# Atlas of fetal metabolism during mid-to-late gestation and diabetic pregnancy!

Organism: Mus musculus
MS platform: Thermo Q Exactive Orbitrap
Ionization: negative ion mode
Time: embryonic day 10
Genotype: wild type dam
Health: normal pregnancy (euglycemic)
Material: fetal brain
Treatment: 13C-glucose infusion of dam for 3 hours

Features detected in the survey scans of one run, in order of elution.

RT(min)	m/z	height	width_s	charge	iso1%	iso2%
23.38	166.045	1.7e4	72	-	-	-
23.38	411.088	1.5e4	120	-	-	-
23.38	166.060	1.5e4	18	-	-	-
23.44	182.996	2.1e4	86	-	-	-
23.44	166.029	1.6e4	136	-	-	-
23.50	114.935	4.8e4	163	-	-	-
23.50	200.910	1.7e4	124	-	-	-
23.50	290.901	1.6e4	107	-	-	-
23.50	182.926	1.3e4	74	-	-	-
23.50	77.013	1.2e4	25	-	-	-
23.50	226.924	9.6e3	146	-	-	-
23.56	186.932	3.2e4	142	-	-	-
23.56	96.983	1.3e4	211	-	-	-
23.56	126.903	1.1e4	106	-	-	-
23.62	184.936	8.3e4	153	-	-	-
23.62	184.988	2.0e4	103	-	-	-
23.62	166.076	1.8e4	98	-	-	-
23.62	166.060	1.7e4	58	-	-	-
23.68	139.005	3.8e4	222	-	-	-
23.68	136.941	1.3e4	136	-	-	-
23.68	282.279	9.3e3	136	-	-	-
23.74	106.942	3.7e4	36	-	-	-
23.74	103.918	2.9e4	25	-	-	-
23.74	336.897	2.3e4	146	-	-	-
23.74	398.019	2.1e4	104	-	-	-
23.74	358.879	9.3e3	101	-	-	-
23.80	109.940	1.8e4	89	-	-	-
23.92	396.024	4.6e4	122	-	-	-
23.92	309.170	1.0e4	177	-	-	-
23.92	299.912	1.0e4	51	-	-	-
23.98	124.006	1.2e4	103	-	-	-
23.98	306.075	9.1e3	40	-	-	-
24.04	139.936	5.7e4	139	-	-	-
24.04	167.052	1.9e4	54	-	-	-
24.04	374.042	1.8e4	171	-	-	-
24.04	278.247	1.0e4	184	-	-	-
24.10	182.896	4.2e4	18	-	-	-
24.10	280.902	1.4e4	212	-	-	-
24.10	258.112	9.9e3	128	-	-	-
24.16	275.934	1.2e4	226	-	-	-
24.16	186.516	1.2e4	68	-	-	-
24.16	181.085	9.9e3	128	-	-	-
24.16	259.919	9.8e3	171	-	-	-
24.16	94.982	9.2e3	100	-	-	-
24.22	196.096	9.9e3	205	-	-	-
24.22	166.038	9.4e3	50	-	-	-
24.22	95.004	9.0e3	26	-	-	-
24.28	141.936	1.5e4	129	-	-	-
24.28	380.903	1.2e4	101	-	-	-
24.28	277.930	1.0e4	126	-	-	-
24.34	166.060	1.9e4	65	-	-	-
24.34	248.580	1.2e4	146	-	-	-
24.34	99.007	1.0e4	86	-	-	-
24.40	106.039	3.6e4	22	-	-	-
24.40	194.117	9.5e3	122	-	-	-
24.46	182.979	2.4e4	61	-	-	-
24.46	195.101	9.7e3	68	-	-	-
24.58	128.070	1.2e4	513	-	-	-
24.58	172.141	1.1e4	134	-	-	-
24.58	302.927	8.9e3	104	-	-	-
24.64	257.923	1.7e4	150	-	-	-
24.64	186.075	9.6e3	18	-	-	-
24.76	208.096	1.0e4	191	-	-	-
24.76	94.969	1.0e4	90	-	-	-
24.76	129.065	9.2e3	40	-	-	-
24.82	182.934	5.8e4	50	-	-	-
24.82	94.991	3.6e4	84	-	-	-
24.82	182.925	1.1e4	54	-	-	-
24.88	258.920	5.4e4	191	-	-	-
24.88	167.052	2.2e4	50	-	-	-
24.88	166.060	2.0e4	39	-	-	-
24.88	163.986	1.1e4	163	-	-	-
24.88	101.034	9.2e3	36	-	-	-
24.94	137.026	9.5e3	90	-	-	-
25.00	183.028	5.4e4	50	-	-	-
25.00	185.026	1.9e4	92	-	-	-
25.06	242.960	1.4e4	188	-	-	-
25.06	99.006	1.3e4	116	-	-	-
25.06	207.112	9.5e3	60	-	-	-
25.06	241.143	9.2e3	100	-	-	-
25.12	187.132	1.1e4	234	-	-	-
25.18	120.995	9.5e3	39	-	-	-
25.18	139.075	9.4e3	123	-	-	-
25.24	166.045	2.0e4	86	-	-	-
25.30	408.167	1.1e4	140	-	-	-
25.30	167.996	9.0e3	74	-	-	-
25.36	253.143	9.3e3	121	-	-	-
25.42	182.897	5.8e4	18	-	-	-
25.42	183.031	2.1e4	25	-	-	-
25.42	165.996	1.8e4	129	-	-	-
25.42	232.923	9.6e3	36	-	-	-
25.48	420.167	1.1e4	193	-	-	-
25.53	166.060	1.8e4	32	-	-	-
25.53	292.191	9.4e3	42	-	-	-
25.59	182.996	2.5e4	89	-	-	-
25.59	182.946	2.3e4	45	-	-	-
25.59	166.039	9.9e3	35	-	-	-
25.59	184.942	9.3e3	24	-	-	-
25.59	153.090	9.0e3	191	-	-	-
25.65	166.031	1.6e4	87	-	-	-
